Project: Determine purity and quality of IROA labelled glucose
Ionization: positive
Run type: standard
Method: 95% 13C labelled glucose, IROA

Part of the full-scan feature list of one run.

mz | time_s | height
98.513 | 1 | 5.5e7
287.889 | 1 | 1.4e7
186.981 | 1 | 9.5e6
99.513 | 1 | 9.4e6
111.969 | 1 | 8.0e6
89.507 | 1 | 7.5e6
97.969 | 1 | 6.1e6
145.954 | 1 | 5.9e6
140.996 | 1 | 5.0e6
100.932 | 1 | 4.5e6
163.965 | 1 | 4.4e6
100.510 | 1 | 4.1e6
158.972 | 1 | 3.7e6
139.988 | 1 | 3.7e6
116.972 | 1 | 3.5e6
97.515 | 1 | 3.3e6
114.957 | 1 | 3.0e6
114.964 | 1 | 2.9e6
146.980 | 1 | 2.8e6
141.959 | 2 | 4.4e8
182.985 | 2 | 1.8e8
159.969 | 2 | 1.8e8
113.964 | 2 | 1.3e8
139.963 | 2 | 2.8e7
180.990 | 2 | 1.1e7
157.974 | 2 | 1.1e7
131.974 | 2 | 1.0e7
140.962 | 2 | 9.9e6
140.951 | 2 | 9.1e6
154.990 | 2 | 7.8e6
110.020 | 2 | 7.1e6
144.982 | 2 | 7.0e6
87.005 | 2 | 4.1e6
154.967 | 2 | 4.1e6
98.014 | 2 | 3.6e6
72.938 | 2 | 3.5e6
160.970 | 2 | 3.5e6
126.972 | 2 | 3.3e6
118.943 | 2 | 3.1e6
112.967 | 2 | 3.0e6
181.988 | 2 | 3.0e6
125.964 | 2 | 2.7e6
88.076 | 2 | 1.9e7
88.076 | 4 | 1.8e7
79.019 | 6 | 1.0e7
88.076 | 7 | 1.7e7
73.065 | 9 | 6.4e6
73.065 | 24 | 6.2e6
159.969 | 28 | 2.3e7
88.076 | 32 | 1.1e7
79.019 | 33 | 7.6e6
73.065 | 33 | 6.2e6
84.081 | 35 | 8.2e6
79.019 | 38 | 7.6e6
159.969 | 38 | 2.4e7
158.961 | 38 | 8.2e6
88.076 | 39 | 1.2e7
73.065 | 39 | 6.0e6
90.526 | 40 | 8.2e7
79.018 | 40 | 7.4e7
70.013 | 40 | 3.4e7
81.521 | 40 | 1.8e7
84.960 | 40 | 1.5e7
73.532 | 40 | 8.8e6
82.538 | 41 | 1.0e8
70.013 | 41 | 9.1e7
70.013 | 42 | 1.1e8
82.538 | 42 | 1.1e8
81.521 | 42 | 7.0e7
90.526 | 42 | 2.4e8
79.018 | 42 | 2.0e8
82.538 | 42 | 1.2e8
83.038 | 42 | 1.6e7
82.014 | 42 | 9.9e6
95.044 | 42 | 3.0e6
94.546 | 42 | 2.5e6
94.046 | 42 | 2.0e7
83.536 | 42 | 1.9e7
83.039 | 42 | 7.9e6
71.030 | 42 | 4.9e6
105.004 | 42 | 4.0e6
87.526 | 42 | 3.6e6
102.536 | 42 | 3.2e6
70.013 | 43 | 1.4e8
128.019 | 43 | 1.2e8
84.960 | 43 | 5.8e7
151.035 | 43 | 5.8e7
88.024 | 43 | 3.1e7
129.020 | 43 | 1.6e7
100.025 | 43 | 1.1e7
152.036 | 43 | 6.9e6
123.041 | 43 | 6.5e6
82.023 | 43 | 5.5e6
86.993 | 43 | 4.0e6
90.526 | 43 | 2.8e8
79.018 | 43 | 2.4e8
81.521 | 43 | 8.6e7
110.009 | 43 | 8.2e7
102.034 | 43 | 3.2e7
73.532 | 43 | 1.7e7
